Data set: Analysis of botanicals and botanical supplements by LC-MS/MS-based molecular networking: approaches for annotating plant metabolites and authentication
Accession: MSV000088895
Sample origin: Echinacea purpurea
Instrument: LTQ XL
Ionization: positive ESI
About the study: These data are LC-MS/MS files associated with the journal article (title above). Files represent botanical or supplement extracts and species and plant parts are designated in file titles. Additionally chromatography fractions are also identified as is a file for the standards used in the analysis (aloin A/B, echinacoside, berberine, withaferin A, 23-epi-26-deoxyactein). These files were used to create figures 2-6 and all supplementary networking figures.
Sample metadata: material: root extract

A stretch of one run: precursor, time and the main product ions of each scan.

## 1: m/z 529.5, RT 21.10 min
501.4 [100], 511.3 [74], 497.2 [45], 485.4 [41], 456.3 [39]
414.2 [35], 412.3 [30], 423.3 [21], 400.3 [21], 428.3 [19]
362.2 [18], 398.3 [16], 483.4 [15], 320.2 [15], 415.5 [15]
499.4 [15], 442.2 [14], 360.3 [13], 349.2 [11], 374.3 [11]
305.3 [11], 334.2 [10], 470.8 [10], 512.3 [9], 457.5 [9]
336.3 [8], 385.4 [8], 386.1 [8]

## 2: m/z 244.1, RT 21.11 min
130.9 [100], 144.9 [85], 129.0 [57], 90.8 [55], 174.0 [53]
188.0 [47], 117.0 [37], 143.0 [28], 171.1 [23], 216.2 [19]
156.9 [17], 115.9 [16], 130.2 [15], 147.0 [11], 146.0 [11]
128.0 [11], 114.9 [7], 104.9 [7], 158.8 [7], 160.0 [6]
202.1 [6], 161.0 [5], 102.9 [5], 132.0 [5], 229.1 [5]
156.0 [4], 169.9 [4], 133.0 [3]

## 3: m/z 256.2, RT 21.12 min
145.0 [100], 171.0 [89], 200.0 [61], 143.0 [54], 127.9 [44]
117.1 [37], 188.1 [31], 128.9 [16], 228.1 [14], 157.0 [13]
227.2 [13], 186.0 [12], 172.1 [11], 153.0 [11], 156.0 [10]
198.1 [9], 104.9 [8], 184.8 [7], 146.9 [7], 238.0 [7]
115.0 [6], 158.1 [6], 155.0 [6], 141.0 [6], 160.0 [5]
159.0 [5], 142.3 [5], 183.1 [5]

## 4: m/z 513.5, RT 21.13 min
495.4 [100], 440.3 [60], 412.4 [40], 413.3 [35], 513.4 [35]
466.9 [31], 336.1 [29], 411.2 [28], 504.1 [26], 485.4 [24]
243.2 [23], 496.3 [23], 326.2 [22], 385.4 [22], 477.4 [21]
450.2 [20], 469.4 [20], 470.4 [19], 414.2 [18], 493.3 [17]
457.4 [17], 370.4 [17], 348.2 [17], 347.3 [17], 396.2 [16]
482.2 [16], 455.1 [16], 351.4 [16]

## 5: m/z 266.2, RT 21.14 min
189.1 [100], 251.0 [99], 248.3 [92], 215.7 [45], 224.1 [37]
111.1 [34], 236.9 [33], 247.2 [33], 207.3 [30], 178.3 [30]
216.4 [30], 206.2 [29], 122.9 [22], 266.2 [20], 219.4 [19]
222.8 [19], 161.2 [17], 152.3 [16], 121.2 [14], 162.8 [14]
154.0 [12], 191.1 [12], 119.0 [12], 229.0 [12], 160.1 [12]
220.2 [11], 249.1 [11], 138.0 [11]

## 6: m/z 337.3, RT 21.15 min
127.0 [100], 319.1 [33], 128.9 [24], 337.1 [9], 211.2 [6]
327.6 [5], 295.1 [4], 322.2 [4], 249.2 [4], 281.0 [4]
207.2 [4], 237.1 [4], 279.1 [4], 277.1 [4], 222.1 [3]
175.2 [3], 219.0 [3], 308.6 [3], 178.7 [2], 209.0 [2]
203.3 [2]

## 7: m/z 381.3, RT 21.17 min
171.0 [100], 363.4 [19], 365.3 [11], 173.1 [10], 347.4 [7]
203.1 [4], 126.9 [4], 307.2 [3], 366.4 [3], 263.3 [3]
245.3 [3], 381.2 [2], 160.9 [2]

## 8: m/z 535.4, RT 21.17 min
517.5 [100], 394.5 [96], 461.3 [14], 516.8 [14], 499.3 [13]
444.3 [12], 429.2 [11], 393.2 [10], 462.4 [10], 478.5 [9]
473.3 [8], 288.1 [7], 405.3 [6], 299.4 [6], 477.4 [6]
401.4 [6], 310.3 [6], 419.0 [5], 491.5 [5], 443.3 [5]
489.4 [4], 373.2 [4], 374.3 [4], 279.8 [4], 525.8 [4]
258.2 [4], 357.3 [4], 403.4 [4]

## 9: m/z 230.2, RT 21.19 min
130.9 [100], 174.0 [85], 128.9 [58], 145.9 [40], 90.8 [39]
157.0 [28], 132.0 [24], 188.0 [21], 202.1 [20], 156.0 [12]
115.9 [12], 173.1 [11], 132.9 [10], 158.9 [8], 147.0 [7]
128.0 [5], 105.0 [5], 158.0 [4], 118.0 [4], 114.9 [4]
166.1 [4], 144.0 [4], 212.2 [4], 117.1 [3], 215.0 [3]
103.0 [3], 160.0 [3], 186.0 [3]

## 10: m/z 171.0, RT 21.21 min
142.8 [100], 127.9 [27], 153.0 [16], 170.9 [9], 128.9 [5]
127.0 [4], 114.9 [3]

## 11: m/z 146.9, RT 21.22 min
118.9 [100], 104.9 [92], 147.0 [30], 90.8 [30], 117.9 [24]
130.9 [5], 92.9 [5], 105.9 [4], 116.9 [4], 66.8 [4]
78.9 [3], 80.9 [3], 54.9 [3], 128.9 [3], 68.8 [3]
107.1 [3], 130.1 [3]

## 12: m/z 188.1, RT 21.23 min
147.9 [100], 160.0 [70], 171.0 [58], 144.9 [37], 143.0 [28]
170.0 [21], 146.1 [18], 188.1 [16], 132.0 [15], 117.0 [11]
161.1 [10], 173.0 [8], 133.0 [6], 122.0 [5], 146.9 [4]
129.0 [4], 144.0 [4], 104.9 [4], 128.1 [4], 130.0 [3]
153.0 [3], 158.9 [2]

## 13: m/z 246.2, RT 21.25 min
147.0 [100], 145.0 [67], 173.0 [59], 130.9 [30], 119.0 [27]
104.9 [26], 146.0 [18], 116.9 [17], 190.1 [15], 90.9 [14]
171.9 [14], 117.9 [13], 189.1 [12], 143.9 [7], 228.1 [7]
167.0 [7], 127.9 [6], 174.9 [6], 188.0 [5], 171.0 [5]
142.9 [5], 129.0 [4], 129.9 [4], 116.0 [4], 218.2 [4]
217.1 [4], 152.1 [4], 155.0 [4]

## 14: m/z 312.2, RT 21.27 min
284.3 [100], 294.2 [72], 312.0 [68], 256.2 [39], 271.0 [32]
295.2 [32], 303.4 [31], 252.9 [30], 211.1 [25], 270.1 [24]
196.8 [20], 242.0 [20], 254.2 [20], 239.1 [19], 180.9 [18]
266.3 [15], 199.1 [13], 186.3 [12], 149.0 [12], 106.9 [11]
255.1 [11], 246.0 [11], 183.1 [10], 184.0 [10], 285.0 [10]
185.0 [9], 291.0 [7], 224.2 [6]

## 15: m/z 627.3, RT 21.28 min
423.2 [100], 525.3 [83], 369.3 [20], 269.0 [17], 609.4 [9]
493.3 [8], 351.1 [7], 224.0 [6], 583.8 [5], 339.1 [5]
608.3 [4], 329.0 [4], 562.4 [4], 483.3 [4], 542.1 [4]
309.1 [4], 627.7 [3], 290.8 [3], 524.7 [3], 391.3 [3]
495.3 [3], 354.3 [3], 341.5 [2], 361.2 [2], 383.3 [2]
337.2 [2], 407.3 [2], 322.3 [2]

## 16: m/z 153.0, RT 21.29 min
153.0 [100], 96.9 [28], 109.9 [26], 135.0 [14], 96.0 [8]
94.7 [5], 124.0 [5], 125.0 [5], 98.0 [2], 110.9 [2]
66.8 [2], 92.9 [1], 106.8 [1], 83.0 [1], 138.0 [1]

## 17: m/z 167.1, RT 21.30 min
152.0 [100], 67.9 [55], 56.8 [43], 110.9 [24], 99.8 [17]
125.0 [13], 109.9 [12], 66.8 [9], 139.0 [9], 65.8 [9]
122.9 [8], 123.9 [8], 126.0 [8], 167.1 [7], 70.9 [6]
94.8 [5], 101.8 [5], 149.0 [4], 113.0 [3], 112.0 [3]
98.0 [3], 95.9 [2]

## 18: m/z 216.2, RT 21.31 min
159.9 [100], 216.1 [22], 145.0 [16], 143.0 [14], 174.1 [12]
188.1 [11], 133.0 [10], 173.0 [8], 201.1 [7], 116.9 [7]
172.0 [6], 131.9 [6], 146.0 [5], 187.1 [5], 158.0 [5]
119.9 [5], 159.0 [4], 105.0 [4], 119.0 [3], 117.8 [3]
161.1 [2], 131.0 [2], 171.0 [2], 128.0 [2]

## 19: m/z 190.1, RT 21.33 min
145.0 [100], 173.0 [81], 172.0 [36], 147.0 [29], 162.0 [27]
148.0 [23], 130.9 [22], 134.0 [19], 68.8 [17], 190.0 [13]
119.0 [11], 105.0 [9], 155.1 [6], 136.0 [5], 90.9 [4]
116.9 [4], 145.9 [4], 133.1 [4], 175.0 [4], 144.1 [4]
161.2 [3], 163.0 [3], 71.9 [3], 120.0 [2], 132.0 [2]
109.9 [2], 148.8 [2], 106.9 [2]

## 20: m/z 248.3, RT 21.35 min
148.0 [100], 147.0 [97], 175.0 [69], 149.0 [65], 146.0 [53]
174.0 [43], 132.0 [33], 133.0 [28], 120.0 [27], 192.1 [21]
119.0 [19], 121.0 [18], 106.0 [18], 104.9 [17], 144.9 [17]
107.0 [16], 230.3 [15], 91.9 [14], 131.0 [14], 173.0 [10]
169.0 [10], 90.9 [10], 129.9 [9], 168.0 [9], 191.1 [8]
220.2 [8], 117.0 [8], 190.4 [7]

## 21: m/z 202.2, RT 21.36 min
146.1 [100], 202.1 [36], 184.9 [21], 160.1 [14], 174.1 [14]
131.9 [11], 118.9 [10], 186.9 [10], 128.9 [9], 184.1 [9]
172.3 [8], 131.0 [7], 157.0 [7], 145.0 [7], 159.1 [6]
158.1 [6], 173.4 [5], 144.1 [5], 146.9 [4], 142.9 [4]
133.0 [4], 136.1 [3], 117.9 [3], 200.1 [2], 116.9 [2]

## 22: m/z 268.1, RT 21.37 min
268.3 [100], 253.6 [36], 223.9 [34], 252.1 [27], 250.1 [26]
259.2 [24], 108.9 [24], 240.6 [20], 205.1 [19], 245.0 [18]
143.0 [16], 95.0 [16], 212.2 [15], 221.8 [14], 238.1 [14]
107.1 [12], 151.1 [12], 190.2 [11], 109.9 [11], 177.2 [10]
170.3 [8], 239.9 [8], 146.1 [8], 189.1 [7], 167.3 [7]
222.8 [6], 120.1 [6], 149.0 [5]

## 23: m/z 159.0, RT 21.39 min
130.9 [100], 158.8 [53], 117.0 [36], 144.0 [29], 130.2 [11]
104.8 [6], 81.0 [6], 142.0 [5], 132.1 [4], 142.8 [3]
129.1 [3], 66.9 [3], 119.1 [2], 115.9 [2], 90.8 [2]

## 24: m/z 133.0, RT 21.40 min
104.9 [100], 133.0 [49], 90.7 [23], 105.9 [4]

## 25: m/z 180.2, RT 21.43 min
109.8 [100], 80.9 [35], 124.0 [18], 180.0 [14], 152.0 [13]
106.9 [11], 56.9 [10], 66.9 [8], 78.9 [6], 70.9 [6]
137.8 [5], 85.9 [5], 91.9 [5], 99.9 [3], 82.0 [3]
109.2 [3], 98.0 [3]

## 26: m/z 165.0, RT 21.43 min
108.8 [100], 121.9 [95], 165.0 [28], 150.0 [4], 136.0 [4]
110.0 [3]

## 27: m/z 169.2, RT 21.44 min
168.9 [100], 140.9 [79], 142.0 [29], 154.0 [24], 152.8 [15]
128.9 [13], 127.9 [11], 143.1 [11], 155.1 [11], 126.9 [3]
150.9 [3], 165.9 [2]

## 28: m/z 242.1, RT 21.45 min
185.9 [100], 242.2 [57], 171.1 [38], 169.1 [35], 143.0 [21]
200.1 [12], 214.2 [8], 199.0 [6], 173.9 [6], 172.1 [6]
168.3 [4], 143.8 [3], 159.1 [3], 225.8 [3]

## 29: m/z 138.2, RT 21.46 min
81.8 [100], 95.9 [33], 110.0 [31], 137.9 [27], 120.9 [12]
92.9 [8], 108.9 [8], 94.9 [7], 96.9 [5], 82.8 [3]
67.0 [3]

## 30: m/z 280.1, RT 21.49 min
205.2 [100], 203.0 [88], 207.2 [85], 201.9 [48], 266.3 [43]
264.8 [41], 262.2 [37], 251.1 [35], 222.3 [32], 261.2 [30]
142.0 [29], 280.1 [29], 223.0 [28], 135.2 [24], 201.1 [21]
164.9 [20], 161.3 [19], 174.8 [19], 173.2 [18], 156.1 [17]
149.1 [16], 193.0 [14], 233.3 [13], 244.6 [12], 102.8 [12]
92.9 [12], 237.2 [11], 197.1 [11]

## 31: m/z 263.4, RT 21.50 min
263.1 [100], 248.4 [84], 192.5 [64], 221.2 [62], 220.4 [43]
235.1 [42], 213.6 [39], 224.2 [37], 200.3 [36], 186.6 [33]
153.5 [33], 206.8 [29], 207.5 [28], 175.0 [28], 190.0 [26]
226.5 [25], 228.3 [25], 166.1 [23], 191.4 [22], 205.7 [21]
198.8 [21], 193.6 [21], 203.0 [20], 230.9 [20], 258.2 [19]
205.0 [19], 152.5 [18], 234.3 [18]

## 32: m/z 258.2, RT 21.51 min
145.0 [100], 117.0 [65], 188.0 [53], 202.1 [36], 143.0 [35]
171.0 [25], 130.9 [19], 156.9 [19], 230.1 [18], 128.9 [14]
105.0 [13], 161.0 [12], 159.0 [10], 160.0 [9], 90.9 [9]
129.9 [9], 184.9 [9], 216.0 [7], 142.1 [6], 127.9 [6]
114.8 [6], 146.0 [5], 169.9 [5], 174.1 [5], 132.9 [4]
144.1 [4], 184.0 [4], 173.0 [3]

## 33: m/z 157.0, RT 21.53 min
128.9 [100], 128.0 [16], 156.9 [12], 141.9 [6], 126.9 [4]

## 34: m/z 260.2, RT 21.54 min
145.1 [100], 146.0 [99], 147.0 [82], 190.1 [65], 118.0 [51]
189.0 [47], 144.0 [36], 116.9 [33], 173.2 [28], 119.0 [26]
232.1 [26], 171.9 [25], 142.9 [21], 204.1 [20], 131.0 [18]
188.0 [16], 187.0 [16], 130.0 [14], 231.3 [14], 162.0 [11]
171.0 [11], 161.0 [10], 132.0 [10], 159.1 [9], 163.1 [9]
129.1 [8], 104.9 [8], 218.2 [7]

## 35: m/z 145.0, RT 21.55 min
116.9 [100], 145.0 [35], 129.9 [16], 104.9 [11], 90.9 [6]
128.9 [3], 127.9 [2]

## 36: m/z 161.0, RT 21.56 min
133.0 [100], 143.0 [79], 161.0 [58], 104.9 [34], 119.0 [31]
91.0 [20], 146.1 [13], 131.0 [7], 127.9 [7], 117.0 [6]
144.0 [5], 133.9 [4], 55.0 [3], 118.0 [3], 106.8 [2]

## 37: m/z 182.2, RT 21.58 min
182.0 [100], 167.1 [63], 126.0 [29], 70.8 [28], 114.1 [22]
153.2 [21], 166.3 [17], 68.9 [17], 67.9 [16], 124.9 [14]
111.8 [11], 110.9 [10], 152.6 [10], 141.0 [10], 153.9 [9]
113.0 [9], 95.1 [8], 114.9 [7], 173.6 [6], 123.9 [5]
116.1 [5], 155.1 [4], 87.1 [4], 169.7 [4], 130.0 [4]
96.0 [4], 69.7 [4], 109.0 [4]

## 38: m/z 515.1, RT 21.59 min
497.4 [100], 496.3 [79], 470.5 [66], 360.2 [59], 471.4 [28]
348.1 [26], 486.4 [25], 442.4 [23], 258.3 [22], 297.3 [20]
414.1 [18], 199.0 [16], 250.5 [16], 376.1 [16], 482.3 [16]
371.3 [15], 304.2 [14], 473.6 [14], 391.3 [14], 430.1 [13]
385.3 [13], 372.2 [12], 461.5 [12], 447.1 [11], 416.2 [11]
230.4 [11], 357.8 [11], 410.2 [11]

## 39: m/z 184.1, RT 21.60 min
184.0 [100], 169.1 [41], 166.9 [39], 157.2 [18], 153.2 [13]
166.0 [9], 142.9 [8], 168.2 [6], 155.7 [5], 154.9 [4]
129.2 [4], 181.8 [3], 170.1 [3], 89.6 [2]

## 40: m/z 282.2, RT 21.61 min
264.2 [100], 200.1 [37], 204.1 [27], 266.1 [22], 199.1 [21]
134.1 [17], 241.1 [12], 282.1 [12], 267.2 [11], 203.0 [11]
226.5 [7], 205.1 [7], 210.2 [7], 129.1 [7], 120.3 [7]
223.1 [6], 179.0 [6], 188.2 [6], 133.4 [6], 124.9 [6]
240.2 [6], 272.7 [6], 196.8 [5], 244.8 [5], 208.8 [5]
239.2 [5], 261.0 [5], 109.1 [5]

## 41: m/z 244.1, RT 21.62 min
145.0 [100], 130.9 [98], 174.1 [97], 116.9 [81], 128.9 [65]
171.0 [57], 188.0 [45], 145.9 [45], 216.1 [38], 143.0 [35]
131.9 [34], 202.1 [34], 157.0 [32], 90.8 [31], 173.0 [20]
160.0 [17], 133.0 [15], 156.0 [14], 128.0 [14], 159.0 [14]
104.9 [14], 148.0 [13], 130.0 [11], 114.9 [9], 170.2 [7]
147.0 [7], 115.9 [7], 186.2 [6]

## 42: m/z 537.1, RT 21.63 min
280.2 [100], 519.3 [22], 518.3 [15], 463.2 [10], 501.2 [9]
279.1 [8], 408.3 [7], 395.4 [7], 505.1 [6], 295.1 [6]
407.5 [5], 372.4 [5], 491.1 [4], 422.7 [4], 445.4 [4]
421.3 [4], 477.2 [4], 259.1 [4], 285.3 [4], 464.2 [3]
328.9 [3], 435.4 [3], 235.1 [3], 274.2 [3], 391.4 [3]
405.3 [3], 493.0 [3], 417.3 [3]

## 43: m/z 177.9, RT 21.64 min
178.0 [100], 163.0 [25], 160.1 [24], 145.6 [10], 134.1 [9]
148.9 [7], 136.2 [7], 109.0 [6], 110.1 [5], 148.1 [4]

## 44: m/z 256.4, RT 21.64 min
186.1 [100], 187.0 [58], 170.9 [15], 167.4 [10], 168.9 [10]
256.2 [9], 172.0 [8], 157.0 [7], 199.1 [6], 229.2 [4]
228.2 [4], 239.4 [4], 145.2 [4], 179.0 [3], 227.1 [3]
85.8 [3], 158.9 [3], 181.1 [2], 225.0 [2]

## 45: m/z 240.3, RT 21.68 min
170.0 [100], 240.2 [46], 184.0 [45], 155.1 [27], 143.0 [24]
183.0 [22], 182.2 [17], 211.1 [12], 181.1 [10], 172.1 [9]
129.1 [9], 153.0 [9], 225.3 [8], 145.1 [7], 166.0 [7]
195.1 [7], 238.0 [7], 171.0 [6], 198.0 [5], 212.1 [5]
224.2 [5], 196.1 [5], 108.9 [4], 166.8 [4], 157.0 [4]
207.3 [4], 110.0 [3], 210.2 [3]

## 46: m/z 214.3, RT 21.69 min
143.9 [100], 128.9 [19], 158.0 [17], 214.1 [17], 197.2 [7]
185.0 [3], 116.7 [3], 186.1 [3], 198.2 [3], 199.0 [2]

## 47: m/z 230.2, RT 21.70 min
159.9 [100], 230.2 [25], 144.9 [15], 174.1 [15], 142.9 [12]
202.0 [9], 133.0 [8], 116.9 [7], 131.0 [6], 131.9 [6]
188.1 [4], 201.1 [4], 127.9 [4], 215.0 [4], 158.0 [4]
129.0 [4], 146.0 [4], 90.9 [3], 173.0 [3], 157.0 [3]
162.1 [2], 105.0 [2], 115.0 [2], 144.2 [2]

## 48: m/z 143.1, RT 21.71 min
128.0 [100], 142.9 [32], 127.0 [13], 114.9 [12]

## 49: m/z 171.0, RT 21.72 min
142.9 [100], 127.9 [24], 152.9 [16], 171.0 [11], 129.0 [8]
127.0 [3], 115.0 [3], 140.9 [2]

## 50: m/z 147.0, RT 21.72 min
118.9 [100], 104.9 [58], 128.9 [56], 147.1 [50], 66.8 [36]
90.9 [33], 117.0 [15], 68.9 [9], 132.0 [7], 107.1 [5]
92.1 [4], 118.0 [4], 127.7 [2]

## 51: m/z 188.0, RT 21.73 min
160.9 [100], 142.9 [94], 171.0 [72], 160.0 [59], 170.0 [54]
145.0 [47], 188.0 [37], 146.0 [24], 147.0 [16], 116.9 [15]
132.9 [14], 173.1 [12], 129.0 [10], 132.0 [8], 104.9 [8]
128.0 [7], 144.1 [6], 148.0 [5], 152.9 [5], 159.0 [5]
67.9 [4], 134.0 [4], 130.0 [4], 185.9 [4], 106.9 [3]
109.9 [3], 131.3 [3], 118.9 [3]
